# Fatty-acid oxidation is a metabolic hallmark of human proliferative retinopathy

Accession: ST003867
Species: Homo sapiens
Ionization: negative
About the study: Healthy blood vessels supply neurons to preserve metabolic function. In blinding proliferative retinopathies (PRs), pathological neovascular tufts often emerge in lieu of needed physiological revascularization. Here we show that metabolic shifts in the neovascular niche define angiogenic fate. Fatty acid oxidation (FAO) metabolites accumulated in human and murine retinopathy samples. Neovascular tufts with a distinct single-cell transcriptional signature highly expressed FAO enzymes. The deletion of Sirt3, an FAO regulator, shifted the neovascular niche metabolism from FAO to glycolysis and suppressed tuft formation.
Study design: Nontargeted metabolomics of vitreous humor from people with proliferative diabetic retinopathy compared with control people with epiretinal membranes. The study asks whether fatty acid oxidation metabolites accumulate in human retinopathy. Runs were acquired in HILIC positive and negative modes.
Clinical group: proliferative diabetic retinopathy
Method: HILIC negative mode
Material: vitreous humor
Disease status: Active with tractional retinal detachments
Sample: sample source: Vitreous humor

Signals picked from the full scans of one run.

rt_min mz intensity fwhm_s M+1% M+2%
3.35 361.050 1.8e5 2 - -
3.36 489.284 1.6e5 4 - -
3.36 381.010 1.6e5 3 - -
3.36 83.011 1.7e5 2 - -
3.36 114.020 2.3e5 4 - -
3.37 523.037 4.5e5 20 - -
3.37 218.013 1.6e5 3 - -
3.37 197.043 1.2e6 6 - -
3.37 70.340 1.6e5 4 - -
3.38 552.035 1.4e6 22 32 -
3.38 155.002 8.2e5 9 - -
3.38 619.022 4.3e5 13 - -
3.38 291.007 1.5e6 53 - -
3.38 373.011 1.3e6 49 - -
3.38 174.059 2.8e5 2 - -
3.38 406.250 2.0e5 3 - -
3.38 142.026 1.8e5 2 - -
3.38 178.088 1.8e5 2 - -
3.39 385.008 2.6e5 2 - -
3.39 467.302 2.5e5 4 - -
3.39 205.054 1.8e5 1 - -
3.39 203.002 1.3e6 5 - -
3.39 101.024 2.5e5 7 - -
3.40 634.041 8.9e5 22 - -
3.40 537.016 6.5e5 14 - -
3.40 188.002 3.6e5 5 - -
3.40 239.090 3.5e5 4 - -
3.40 71.014 1.7e5 4 - -
3.40 389.031 8.0e5 41 9 -
3.40 305.042 3.1e5 2 - -
3.40 291.996 2.4e5 1 - -
3.40 434.300 1.8e5 3 - -
3.41 475.307 1.9e5 6 - -
3.41 267.091 1.9e5 2 - -
3.41 142.022 6.8e5 2 - -
3.41 617.350 2.7e5 3 - -
3.42 157.087 9.2e5 10 - -
3.42 212.086 3.6e5 3 - -
3.42 214.079 2.2e5 6 - -
3.42 435.276 2.0e5 1 - -
